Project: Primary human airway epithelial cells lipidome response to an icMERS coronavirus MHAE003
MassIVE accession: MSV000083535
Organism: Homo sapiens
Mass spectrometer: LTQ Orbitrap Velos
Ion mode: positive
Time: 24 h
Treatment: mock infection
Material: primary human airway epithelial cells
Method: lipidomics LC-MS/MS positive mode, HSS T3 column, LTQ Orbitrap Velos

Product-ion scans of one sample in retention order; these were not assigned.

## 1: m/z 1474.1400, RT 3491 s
748.7445	100
747.7042	50
629.9016	39
630.7639	37
771.8577	35
606.8171	30
746.9707	27
770.8289	19
604.7220	19
631.7319	19
605.8605	15
727.8368	14
745.9974	13
744.7188	13
772.9392	10
607.6614	10
970.9946	9
703.9021	8
1315.4149	8
1020.5410	8
705.8456	7
504.5081	7
603.6466	6
969.2258	6
702.8391	6
1463.1821	5
1456.7277	5
742.6820	4

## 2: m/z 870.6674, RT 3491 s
685.8488	100
812.9485	29
852.9258	15
184.1526	10
807.8728	3
811.9700	3
561.6941	3
684.8536	3
505.5352	3
615.8959	3
758.9802	2
676.8757	2
810.8713	2
740.9399	2
782.9967	2
749.6913	2
308.1788	2
853.9830	2
834.8804	2
504.6013	2
310.3072	2
491.1033	2
464.6688	2
614.7546	2
757.8466	2
629.7877	1
813.9624	1
683.9551	1

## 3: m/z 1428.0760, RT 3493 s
726.7545	100
727.7418	90
702.7061	66
703.7313	54
926.0422	25
365.3636	23
390.4597	16
950.1606	15
561.7771	15
586.7451	13
925.0909	12
562.8354	12
363.4298	11
949.3094	10
1288.6262	9
339.3861	8
585.7798	8
709.8651	7
753.8831	7
685.7559	6
391.4507	6
392.4364	5
974.9463	4
976.0391	4
752.8308	4
728.6105	4
486.4478	4
1389.3369	3

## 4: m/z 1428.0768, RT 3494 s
726.7747	100
702.7316	46
364.3934	36
925.1038	17
949.0549	16
585.7829	10
390.4286	10
363.4110	9
561.7278	8
752.7283	5
339.4113	5
708.8459	5
684.8362	4
975.0631	4
486.5309	3
703.7789	2
727.8726	2
392.4704	2
676.6882	2
1287.5050	2
612.0007	2
952.9991	2
725.5514	1

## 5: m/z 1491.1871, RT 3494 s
746.8488	100
747.8271	16
760.8665	16
746.0358	14
744.8353	8
930.0349	7
1433.5106	4
748.7814	3
721.9059	2
759.8743	2
928.9526	2
1432.4686	2
761.8929	2
702.8412	1
758.9227	1
927.8932	1
772.0151	1

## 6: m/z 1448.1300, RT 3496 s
604.7542	100
746.7123	94
745.8138	76
605.7016	64
603.7927	52
744.7991	46
704.8135	32
702.7035	28
969.0786	20
770.7805	14
703.6828	13
630.8082	10
967.8828	9
504.6120	7
365.4157	7
771.9753	6
561.8047	6
743.5529	6
441.6992	5
1297.8396	5
1206.0564	5
888.8638	5
812.8661	5
994.1345	5
1367.2091	4
792.0638	4
606.5101	4
479.6663	4

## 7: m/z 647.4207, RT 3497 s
591.3595	100
647.4225	91
535.2958	51
479.2300	8
479.2790	4

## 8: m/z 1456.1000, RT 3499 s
753.8358	100
752.8713	73
754.8035	69
703.7723	55
390.4417	30
702.8117	27
612.7997	19
704.8707	18
953.1230	15
977.1519	13
363.4407	13
611.8145	11
613.6973	10
975.3221	10
976.3204	9
951.0339	8
952.2250	7
339.3761	7
563.8093	7
751.5292	6
562.7029	5
724.6995	5
392.4374	4
561.7246	4
734.8660	4
735.7192	3
728.8344	3
1003.2089	3

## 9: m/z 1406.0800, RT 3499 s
703.7910	100
702.7560	71
704.7711	48
364.4064	40
927.0217	35
926.0469	26
562.8290	13
561.7692	10
838.9293	9
563.7368	8
685.7950	7
925.2408	6
390.3818	6
840.0504	4
684.6686	4
952.0367	3
391.3496	3
840.8889	3
701.6090	3
462.5208	2
686.7699	2
927.9193	2
952.8657	2
568.8063	2
1265.6583	2
680.8718	1
613.7367	1
705.8611	1

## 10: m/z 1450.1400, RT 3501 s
748.8181	100
746.8480	82
747.8763	77
606.7819	48
504.5122	44
605.7831	42
705.7381	38
506.4464	34
812.8749	33
745.7601	29
970.9972	29
702.6542	26
604.8325	24
538.7014	15
607.7925	13
1406.5555	13
1179.1371	12
771.7572	11
813.8665	9
1378.1456	9
1315.0623	9
889.7806	9
724.8776	9
568.0189	8
603.6886	8
1359.0879	8
859.7567	8
1316.9408	8

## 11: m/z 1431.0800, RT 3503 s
728.8386	100
727.9142	96
729.7827	77
703.8423	55
702.8424	48
726.9174	42
952.1969	31
705.0271	28
390.4594	27
339.4009	20
951.1324	18
587.9747	16
562.8228	15
588.8899	15
537.9497	13
391.4438	13
705.8629	12
950.2218	11
752.7546	11
753.9156	11
927.0789	11
538.6976	10
561.7568	9
730.7585	8
563.8463	8
928.1511	7
586.9213	7
392.3048	7

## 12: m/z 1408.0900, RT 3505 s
704.8276	100
705.8748	85
703.8998	76
928.2107	59
702.8945	40
366.3768	37
365.4462	28
927.1350	21
929.1825	19
685.7728	15
562.7052	15
706.8708	15
839.9194	13
341.4199	10
564.8326	10
688.4401	9
841.0245	9
687.1964	8
563.7372	7
1398.5277	7
561.5834	6
421.6888	6
838.6490	6
1239.8992	5
1268.7675	4
1253.3428	4
879.7062	4
565.7520	4

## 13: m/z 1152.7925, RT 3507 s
666.8889	100
991.0653	87
1135.4740	48
954.8677	32
828.9580	29
550.6219	28
1116.1274	26
542.3008	23
861.8057	22
814.8794	21
498.5608	21
1136.2560	20
665.8202	19
648.6672	15
649.5544	14
594.5414	12
992.4780	12
423.4617	12
568.1283	11
618.7159	11
608.4906	11
485.1229	10
309.2354	10
789.8529	9
569.7908	9
803.6005	9
1102.4047	9
778.9738	9

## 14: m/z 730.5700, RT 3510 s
340.2928	100
339.2894	62
341.2953	54
184.0732	35
391.2799	15
390.2771	11
392.2820	9
293.3026	4
292.3004	3
95.0854	3
712.5511	2
121.1012	2
109.1009	2
265.2540	2
96.0891	1
266.2549	1
248.2453	1
135.1174	1
311.3130	1
111.1169	1

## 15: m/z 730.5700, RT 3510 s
391.4080	100
390.4388	87
711.8082	33
392.3766	32
340.3956	25
339.3946	20
712.7816	19
561.6781	4
588.8096	4
184.1239	3
589.6999	3
393.4125	1

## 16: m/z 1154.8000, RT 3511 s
992.9973	100
666.8042	87
668.9399	78
667.9050	54
554.5195	53
1137.3011	48
970.5986	39
829.0193	34
1049.0723	32
650.8423	30
499.4815	30
420.3148	26
649.0292	25
1120.2654	25
649.8088	25
830.0840	24
627.2820	24
1094.1011	21
1134.9229	19
552.5004	19
427.7640	18
816.9537	17
562.7688	17
702.9567	16
473.0836	15
490.4150	15
1141.4193	15
636.5216	14

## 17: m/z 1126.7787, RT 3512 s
803.0543	100
965.1218	95
498.5707	78
640.8219	56
1109.1510	47
1007.2626	34
1081.2086	31
892.3944	28
966.0311	25
941.1316	25
1095.1346	24
456.1647	20
930.3789	19
863.7913	18
771.8490	18
1099.3159	17
1015.2834	17
862.5864	17
923.0519	16
747.4037	15
636.6605	15
662.1072	14
539.6672	13
908.8942	13
902.9502	13
413.9121	12
748.8826	11
1096.7166	11

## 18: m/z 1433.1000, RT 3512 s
729.7667	100
730.8398	89
703.8578	71
704.8416	58
390.4050	42
728.7217	37
953.1863	30
391.4165	30
954.0533	26
731.8198	24
705.7686	21
587.7610	20
588.8920	18
702.8677	18
364.4263	16
564.7582	14
952.1118	12
589.7911	11
392.4474	9
463.4238	8
1382.8967	8
686.8950	7
951.0332	6
685.7416	6
727.6168	6
562.6934	5
980.8036	4
687.6356	4

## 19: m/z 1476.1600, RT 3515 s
771.8500	100
996.2238	73
630.9203	72
1447.7635	65
605.9579	56
747.8590	49
801.2764	37
986.6246	36
773.6884	34
1121.3120	34
856.8027	33
773.0279	32
559.3776	31
1260.5115	30
940.5668	30
1005.8790	29
1399.6635	29
807.4502	27
1300.4084	25
871.0350	25
1164.4358	24
631.6364	23
625.0797	23
592.8571	23
774.9010	23
672.1020	23
368.4121	22
687.5090	22

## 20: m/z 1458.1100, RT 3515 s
729.7999	100
730.7440	51
728.8214	40
390.3866	28
391.4811	18
979.1062	15
588.7814	13
978.1300	9
977.3450	8
392.3796	8
587.8220	7
1279.6326	6
589.8174	6
340.4094	5
727.6468	3
754.7826	3
712.8663	3
752.9363	3
462.5245	2
1397.2849	2
711.8015	2
710.9307	2
1175.1672	2
480.5057	2
774.0654	2
753.9177	2
1345.2462	1
613.8535	1

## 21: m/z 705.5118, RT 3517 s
564.8206	100
366.4283	98
565.7288	86
365.4337	69
367.4158	56
687.8414	56
184.1437	46
649.7013	37
688.8480	28
650.6810	27
661.7084	21
563.8276	16
368.4193	14
648.8516	9
647.8553	8
593.6940	4
185.0864	4
566.6718	3
685.7258	3
343.4103	3
662.8060	3
686.7576	3
567.4567	2
607.8787	2
537.7041	2
594.8533	2
674.9471	1
535.1859	1

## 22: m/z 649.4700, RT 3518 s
300.2893	100
537.3420	90
593.4039	84
282.2787	64
264.2682	54
536.3362	40
265.2531	28
301.2925	25
630.6183	21
592.4001	20
631.6196	15
283.2819	15
649.4717	14
349.3458	12
481.2454	9
252.2675	7
366.3748	6
95.0855	5
408.3788	5
97.1010	4
266.2560	4
350.3506	3
111.1166	3
535.3330	3
184.0729	3
623.5009	3
123.1169	2
595.2064	2

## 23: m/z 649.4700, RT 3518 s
593.5770	100
592.6450	34
537.5159	8
630.8189	7
594.2717	6
631.8558	4
536.5590	4
591.6680	3
265.3197	2
301.3482	2
612.8719	1

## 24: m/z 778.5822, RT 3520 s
390.4444	100
389.4811	33
760.8033	22
388.4084	15
391.4113	9
637.7435	6
475.4662	5
717.7766	4
760.1221	2
184.2030	2
416.4707	2
512.5778	1
761.6560	1

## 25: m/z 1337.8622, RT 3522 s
772.9209	100
770.8527	64
772.0381	22
1110.5317	9
786.7644	9
838.8914	8
793.0050	7
589.8345	7
747.1136	7
1151.9221	6
1154.9100	6
1163.9958	6
634.6450	5
970.1477	5
1133.0505	5
559.8297	5
985.1583	5
1289.5706	4
1149.0352	4
1160.0531	4
971.8975	4
980.0822	3
1285.8711	3
647.7048	3
1335.9178	3
1330.9232	3
966.3956	3
948.9139	3

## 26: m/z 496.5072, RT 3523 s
479.6918	100
478.7500	90
466.7968	13
478.0088	7
462.7120	4
403.6840	4
450.7043	4
283.3492	4
435.4058	3
109.0955	2
452.7849	2
168.0429	2
451.6517	2
448.7900	2
438.4366	2
410.9147	2
468.5547	2
297.7243	1
338.7369	1
407.7168	1

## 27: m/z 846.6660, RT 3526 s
184.0732	100
104.1070	93
846.6539	36
309.2771	5
661.6039	4
283.2643	4
260.1044	3
820.0038	3
756.2975	3
811.1652	3
246.0904	2
634.0916	2
745.9186	2
470.6817	2
776.2347	2
116.0502	2
198.0373	2
578.5961	2
109.9095	2
761.5623	2
103.8845	2
159.0030	2
267.2520	2

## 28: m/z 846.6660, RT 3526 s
661.8743	100
788.9238	29
828.9886	17
660.8797	17
184.2363	9
659.9485	8
811.9659	6
786.9086	4
705.6962	4
830.0023	4
734.9855	4
662.7120	4
309.6976	3
728.9041	3
286.3004	3
787.7473	2
718.8779	2
770.9000	2
749.1118	2
663.7607	2
508.6026	2
600.7966	2
340.7091	2
733.9749	2
262.3215	2
659.0522	2
564.5023	2
684.7983	2

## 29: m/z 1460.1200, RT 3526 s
729.8624	100
730.8809	82
731.8599	41
979.3074	39
732.7690	34
391.4503	32
981.0457	28
390.3669	21
590.8116	15
617.7332	15
588.7185	15
728.8024	14
464.6653	12
980.1730	12
702.8862	11
1180.5061	10
591.7523	10
1319.3765	9
587.7732	8
1431.8180	7
589.8616	7
759.0608	7
770.3199	6
977.1018	6
1254.9016	6
1219.0575	5
689.7358	5
712.7451	5

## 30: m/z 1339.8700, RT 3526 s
772.8560	100
773.9360	33
774.8597	15
771.8715	11
1322.3212	9
566.8763	9
770.8374	8
788.9445	4
748.1432	3
567.8625	2
638.6825	2
1117.0763	2
887.7605	2
318.1866	2
813.1079	2
1025.9580	2
1250.3789	2
1143.0520	2
749.8511	2
756.9587	2
768.7288	2
555.9254	2
612.7629	2
586.9323	2
1324.4889	2
1150.4421	2
785.8855	1
784.9362	1
